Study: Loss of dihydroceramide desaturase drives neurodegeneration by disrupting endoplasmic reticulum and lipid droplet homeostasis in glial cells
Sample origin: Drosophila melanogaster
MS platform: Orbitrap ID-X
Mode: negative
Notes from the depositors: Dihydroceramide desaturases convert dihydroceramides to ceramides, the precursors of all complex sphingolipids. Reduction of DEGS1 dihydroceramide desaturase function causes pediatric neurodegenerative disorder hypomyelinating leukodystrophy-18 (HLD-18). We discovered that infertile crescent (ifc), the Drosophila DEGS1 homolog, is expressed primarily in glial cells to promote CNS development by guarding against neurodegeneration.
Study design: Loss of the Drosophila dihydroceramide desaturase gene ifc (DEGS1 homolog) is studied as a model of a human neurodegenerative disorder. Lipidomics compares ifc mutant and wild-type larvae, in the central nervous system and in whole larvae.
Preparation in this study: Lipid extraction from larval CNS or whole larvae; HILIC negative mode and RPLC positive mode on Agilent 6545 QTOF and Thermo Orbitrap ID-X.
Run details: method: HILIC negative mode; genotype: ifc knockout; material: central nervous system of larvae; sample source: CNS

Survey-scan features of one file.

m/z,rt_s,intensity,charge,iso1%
96.945,403,2.3e3,-,-
97.973,403,2.3e3,-,-
135.945,403,2.2e3,-,-
684.834,403,1.9e3,-,-
742.888,403,1.8e3,-,-
488.879,405,9.6e3,-,-
414.847,405,4.6e3,-,-
176.932,405,4.4e3,-,-
294.928,405,3.9e3,-,-
132.020,405,3.7e3,-,-
96.963,405,3.4e3,-,-
300.049,405,2.7e3,-,-
129.055,405,2.6e3,-,-
194.938,405,2.6e3,-,-
132.946,405,2.4e3,-,-
178.940,405,2.2e3,-,-
97.974,405,1.9e3,-,-
439.086,405,1.8e3,-,-
118.951,407,5.6e3,-,-
127.051,409,2.1e3,-,-
606.070,411,1.1e4,-,-
347.041,411,6.4e3,-,-
302.534,411,3.9e3,-,-
115.051,411,2.2e3,-,-
67.342,411,2.0e3,-,-
341.109,413,7.4e3,-,-
112.051,413,5.1e3,-,-
608.838,413,4.3e3,-,-
142.051,413,3.2e3,-,-
144.056,413,2.2e3,-,-
105.046,413,2.0e3,-,-
139.051,413,1.9e3,-,-
230.991,415,7.5e3,-,-
154.062,415,4.9e3,-,-
275.022,415,3.0e3,-,-
135.945,415,2.8e3,-,-
107.934,415,2.3e3,-,-
120.056,415,2.3e3,-,-
118.041,415,2.1e3,-,-
103.015,415,2.0e3,-,-
115.002,417,7.2e3,-,-
510.862,417,4.5e3,-,-
71.014,417,2.6e3,-,-
122.024,417,1.8e3,-,-
333.059,419,9.4e3,-,-
412.883,419,7.5e3,-,-
179.056,419,7.1e3,-,-
162.982,419,2.8e3,-,-
130.931,419,2.7e3,-,-
125.035,419,2.5e3,-,-
98.967,419,2.0e3,-,-
100.040,419,1.8e3,-,-
115.040,419,1.8e3,-,-
96.961,421,6.6e3,-,-
125.900,421,4.3e3,-,-
414.847,421,3.6e3,-,-
94.030,421,2.3e3,-,-
142.041,421,2.2e3,-,-
112.040,421,2.1e3,-,-
129.055,421,2.1e3,-,-
140.010,422,5.4e3,-,-
196.892,422,3.4e3,-,-
93.035,422,2.3e3,-,-
187.097,422,2.0e3,-,-
196.950,422,1.8e3,-,-
86.025,422,1.8e3,-,-
89.024,424,1.8e4,-,-
334.880,424,1.3e4,-,-
503.164,424,6.1e3,1,24
174.947,424,5.9e3,-,-
160.025,424,5.0e3,-,-
197.895,424,4.3e3,-,-
142.051,424,4.1e3,-,-
106.041,424,3.7e3,-,-
237.989,424,3.4e3,-,-
108.020,424,3.1e3,-,-
322.045,424,3.0e3,-,-
172.063,424,2.6e3,-,-
144.056,424,2.4e3,-,-
194.900,424,2.3e3,-,-
139.051,424,2.2e3,-,-
143.108,424,2.1e3,-,-
146.036,424,2.0e3,-,-
99.925,424,2.0e3,-,-
194.937,424,1.9e3,-,-
151.051,424,1.8e3,-,-
91.030,426,2.3e4,-,-
254.914,426,1.3e4,-,-
255.229,426,1.1e4,-,-
236.903,426,9.8e3,-,-
80.965,426,8.2e3,-,-
314.906,426,5.4e3,-,-
135.945,426,4.6e3,-,-
96.009,426,3.8e3,-,-
75.009,426,3.6e3,-,-
144.975,426,3.2e3,-,-
107.934,426,2.9e3,-,-
127.051,426,2.8e3,-,-
87.045,426,2.8e3,-,-
180.952,426,2.5e3,-,-
